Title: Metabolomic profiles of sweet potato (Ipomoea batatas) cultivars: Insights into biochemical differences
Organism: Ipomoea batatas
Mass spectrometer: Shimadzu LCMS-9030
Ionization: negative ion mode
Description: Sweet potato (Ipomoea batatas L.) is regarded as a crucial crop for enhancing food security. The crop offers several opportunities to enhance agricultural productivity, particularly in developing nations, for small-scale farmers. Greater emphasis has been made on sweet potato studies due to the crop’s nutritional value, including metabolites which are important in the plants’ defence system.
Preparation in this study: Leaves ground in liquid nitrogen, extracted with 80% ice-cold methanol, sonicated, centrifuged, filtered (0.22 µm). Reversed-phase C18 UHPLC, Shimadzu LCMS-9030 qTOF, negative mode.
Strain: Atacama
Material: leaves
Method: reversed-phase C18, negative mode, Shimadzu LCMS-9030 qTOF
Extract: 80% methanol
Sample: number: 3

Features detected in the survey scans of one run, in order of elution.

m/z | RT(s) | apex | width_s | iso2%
849.1440 | 237 | 1.3e3 | 7 | -
530.1039 | 237 | 9.7e2 | 10 | -
782.2062 | 237 | 3.7e3 | 4 | 18
726.2131 | 237 | 1.7e3 | 4 | -
509.2233 | 237 | 1.6e3 | 6 | -
887.2406 | 237 | 1.4e3 | 5 | -
512.6025 | 237 | 1.1e3 | 2 | -
263.0596 | 237 | 1.1e3 | 5 | -
584.0864 | 237 | 2.2e3 | 6 | -
717.1446 | 237 | 1.2e3 | 6 | -
371.1364 | 237 | 1.2e3 | 2 | -
855.1934 | 237 | 1.1e3 | 6 | -
337.1507 | 237 | 1.0e3 | 4 | -
556.0920 | 237 | 9.8e2 | 8 | -
913.1408 | 237 | 2.2e3 | 4 | -
588.2495 | 237 | 1.9e3 | 4 | -
529.0998 | 237 | 1.6e3 | 9 | -
513.1648 | 237 | 1.3e3 | 8 | -
498.1412 | 237 | 1.2e3 | 4 | -
650.1609 | 237 | 1.0e3 | 5 | -
631.2645 | 237 | 9.7e2 | 5 | -
530.1392 | 237 | 3.1e3 | 7 | -
476.0360 | 237 | 1.7e3 | 5 | -
951.2068 | 237 | 1.6e3 | 3 | -
726.1028 | 237 | 1.4e3 | 5 | -
237.4804 | 237 | 1.1e3 | 3 | -
543.1328 | 237 | 1.1e3 | 3 | -
473.1707 | 237 | 9.8e2 | 9 | -
725.2100 | 238 | 3.3e3 | 5 | -
515.7795 | 238 | 2.5e3 | 3 | -
977.2347 | 238 | 2.0e3 | 3 | -
193.3444 | 238 | 1.6e3 | 3 | -
969.2932 | 238 | 1.5e3 | 6 | -
515.0411 | 238 | 1.2e3 | 1 | -
561.1977 | 238 | 1.1e3 | 6 | -
387.1102 | 238 | 4.3e3 | 4 | -
435.0769 | 238 | 3.6e3 | 5 | -
275.0928 | 238 | 3.1e3 | 4 | -
625.1295 | 238 | 2.8e3 | 3 | -
487.1254 | 238 | 1.8e3 | 4 | -
134.0361 | 238 | 1.5e3 | 5 | -
762.0923 | 238 | 1.4e3 | 2 | -
193.3939 | 238 | 1.0e3 | 2 | -
231.1026 | 238 | 9.7e2 | 4 | -
691.1680 | 238 | 3.9e3 | 5 | -
134.0026 | 238 | 2.3e3 | 2 | -
506.2696 | 238 | 2.2e3 | 4 | -
468.0378 | 238 | 1.9e3 | 4 | -
440.0202 | 238 | 1.8e3 | 4 | -
952.2094 | 238 | 1.2e3 | 3 | -
553.0773 | 238 | 1.2e3 | 3 | -
515.4732 | 238 | 1.0e3 | 3 | -
133.0292 | 238 | 4.1e3 | 5 | -
453.1682 | 238 | 2.7e3 | 4 | -
204.0084 | 238 | 1.5e3 | 13 | -
717.1526 | 238 | 1.3e3 | 3 | -
515.7192 | 238 | 1.1e3 | 2 | -
193.3234 | 239 | 1.1e3 | 2 | -
193.2735 | 239 | 1.0e3 | 3 | -
475.0464 | 239 | 1.0e3 | 3 | -
489.9840 | 239 | 9.6e2 | 14 | -
161.0240 | 239 | 3.6e3 | 5 | -
551.2071 | 239 | 1.8e3 | 8 | -
693.1021 | 239 | 1.6e3 | 4 | -
851.1626 | 239 | 1.3e3 | 3 | -
723.1847 | 239 | 1.2e3 | 4 | -
516.2072 | 239 | 1.2e3 | 2 | -
229.0273 | 239 | 1.1e3 | 6 | -
519.1529 | 239 | 1.1e3 | 2 | -
333.1540 | 239 | 9.6e2 | 4 | -
307.0857 | 239 | 1.1e3 | 9 | -
707.1629 | 239 | 4.1e3 | 11 | -
497.1095 | 239 | 3.1e3 | 8 | -
500.1292 | 239 | 1.8e3 | 6 | -
559.1477 | 239 | 1.7e3 | 6 | -
567.1773 | 239 | 1.4e3 | 7 | -
221.0855 | 239 | 1.3e3 | 4 | -
959.2666 | 239 | 1.3e3 | 4 | -
335.0346 | 240 | 4.3e3 | 6 | -
671.1998 | 240 | 2.1e3 | 4 | -
977.2102 | 240 | 1.7e3 | 2 | -
833.1995 | 240 | 1.6e3 | 5 | -
739.1355 | 240 | 1.6e3 | 9 | -
415.1542 | 240 | 1.5e3 | 6 | -
267.0719 | 240 | 9.6e2 | 4 | -
643.2044 | 240 | 3.2e3 | 6 | -
845.1986 | 240 | 2.5e3 | 6 | -
659.2605 | 240 | 2.3e3 | 6 | -
787.1657 | 240 | 1.3e3 | 6 | -
771.1798 | 240 | 1.2e3 | 2 | -
841.1309 | 240 | 1.0e3 | 5 | -
317.0702 | 240 | 1.9e3 | 4 | -
745.2609 | 240 | 1.5e3 | 6 | -
509.1687 | 240 | 1.2e3 | 6 | -
573.1662 | 240 | 1.0e3 | 6 | -
673.1222 | 240 | 2.5e3 | 7 | -
515.0066 | 240 | 1.6e3 | 2 | -
885.1913 | 240 | 1.6e3 | 6 | -
623.1609 | 240 | 1.1e3 | 5 | -
580.1411 | 240 | 1.0e3 | 5 | -
488.9810 | 240 | 3.7e3 | 15 | -
547.2397 | 240 | 2.2e3 | 5 | -
583.0678 | 240 | 2.0e3 | 4 | -
625.1429 | 240 | 1.5e3 | 1 | -
841.6331 | 240 | 1.2e3 | 3 | -
672.2035 | 240 | 1.1e3 | 4 | -
571.0769 | 241 | 2.1e3 | 6 | 45
681.1830 | 241 | 1.7e3 | 5 | -
453.1772 | 241 | 1.6e3 | 1 | -
633.1613 | 241 | 1.1e3 | 5 | -
393.1766 | 241 | 1.0e3 | 6 | -
601.1604 | 241 | 1.0e3 | 6 | -
811.1793 | 241 | 1.0e3 | 5 | -
418.0582 | 241 | 9.9e2 | 4 | -
771.1738 | 241 | 9.6e2 | 1 | -
350.0828 | 241 | 2.3e3 | 4 | -
309.1015 | 241 | 2.1e3 | 10 | -
369.0634 | 241 | 1.5e3 | 6 | -
962.3407 | 241 | 1.4e3 | 6 | -
699.1352 | 241 | 1.3e3 | 5 | 85
846.2025 | 241 | 1.2e3 | 7 | -
708.1665 | 241 | 1.8e3 | 9 | -
691.2632 | 241 | 1.3e3 | 5 | -
345.1095 | 241 | 1.2e3 | 4 | -
775.1261 | 241 | 1.1e3 | 3 | -
619.1486 | 241 | 9.6e2 | 4 | -
497.3349 | 241 | 3.5e3 | 4 | -
519.2458 | 241 | 3.5e3 | 7 | -
579.1365 | 241 | 3.3e3 | 4 | -
430.1545 | 241 | 1.5e3 | 5 | -
585.0892 | 241 | 1.1e3 | 6 | -
655.2044 | 241 | 1.0e3 | 4 | -
515.0009 | 241 | 1.0e3 | 3 | -
431.1355 | 242 | 3.9e3 | 4 | -
439.1617 | 242 | 3.2e3 | 6 | -
961.3387 | 242 | 2.5e3 | 7 | -
349.1512 | 242 | 1.7e3 | 4 | -
729.2102 | 242 | 1.4e3 | 4 | -
691.1316 | 242 | 1.3e3 | 6 | -
583.5693 | 242 | 1.0e3 | 5 | -
613.1924 | 242 | 3.3e3 | 8 | -
549.2560 | 242 | 2.8e3 | 4 | -
244.9862 | 242 | 2.4e3 | 23 | -
475.2560 | 242 | 2.2e3 | 4 | -
597.3886 | 242 | 1.8e3 | 3 | -
597.2204 | 242 | 1.6e3 | 5 | -
687.1146 | 242 | 1.5e3 | 5 | -
499.1868 | 242 | 1.2e3 | 1 | -
497.1715 | 242 | 1.1e3 | 5 | -
475.1250 | 242 | 9.7e2 | 9 | -
841.2570 | 242 | 2.5e3 | 3 | -
805.2018 | 242 | 1.9e3 | 4 | -
239.1290 | 242 | 1.9e3 | 4 | -
879.2766 | 242 | 1.8e3 | 5 | -
719.4277 | 242 | 1.7e3 | 3 | -
520.2456 | 242 | 1.6e3 | 5 | -
791.2248 | 242 | 9.6e2 | 1 | -
433.2085 | 242 | 2.0e3 | 5 | -
289.0736 | 242 | 1.8e3 | 4 | -
625.2520 | 242 | 1.3e3 | 6 | -
568.1215 | 242 | 1.2e3 | 6 | -
503.0541 | 243 | 2.8e3 | 12 | -
515.6260 | 243 | 1.6e3 | 4 | -
522.2647 | 243 | 3.2e3 | 7 | -
609.2205 | 243 | 1.8e3 | 4 | -
615.1072 | 243 | 1.5e3 | 8 | -
807.2167 | 243 | 1.4e3 | 4 | -
577.1941 | 243 | 1.4e3 | 6 | -
799.3037 | 243 | 1.4e3 | 8 | -
675.1347 | 243 | 1.1e3 | 9 | -
751.2502 | 243 | 1.1e3 | 4 | -
509.2064 | 243 | 1.0e3 | 2 | -
963.2577 | 243 | 1.0e3 | 5 | -
408.0164 | 243 | 1.7e3 | 22 | -
731.1891 | 243 | 1.2e3 | 2 | -
843.2780 | 243 | 1.1e3 | 2 | -
787.3445 | 243 | 1.0e3 | 3 | -
625.1491 | 243 | 1.5e3 | 7 | -
529.0992 | 243 | 1.2e3 | 3 | -
817.2945 | 243 | 9.6e2 | 3 | -
244.4884 | 243 | 3.5e3 | 24 | -
505.1385 | 243 | 1.6e3 | 6 | -
495.1514 | 243 | 1.5e3 | 5 | -
496.0485 | 243 | 1.2e3 | 6 | -
541.2504 | 243 | 1.0e3 | 3 | -
567.1185 | 244 | 3.4e3 | 6 | -
933.1184 | 244 | 2.7e3 | 5 | -
779.3187 | 244 | 2.6e3 | 4 | 25
927.1623 | 244 | 2.4e3 | 6 | -
847.3466 | 244 | 1.4e3 | 5 | -
829.2254 | 244 | 1.2e3 | 3 | -
523.2681 | 244 | 1.2e3 | 7 | -
685.0900 | 244 | 1.6e3 | 4 | -
614.1996 | 244 | 1.5e3 | 6 | -
935.1293 | 244 | 1.4e3 | 3 | -
416.2008 | 244 | 1.1e3 | 6 | -
557.2250 | 244 | 9.8e2 | 5 | -
766.2133 | 244 | 1.7e3 | 5 | -
229.1446 | 244 | 1.5e3 | 5 | -
503.5590 | 244 | 1.2e3 | 5 | -
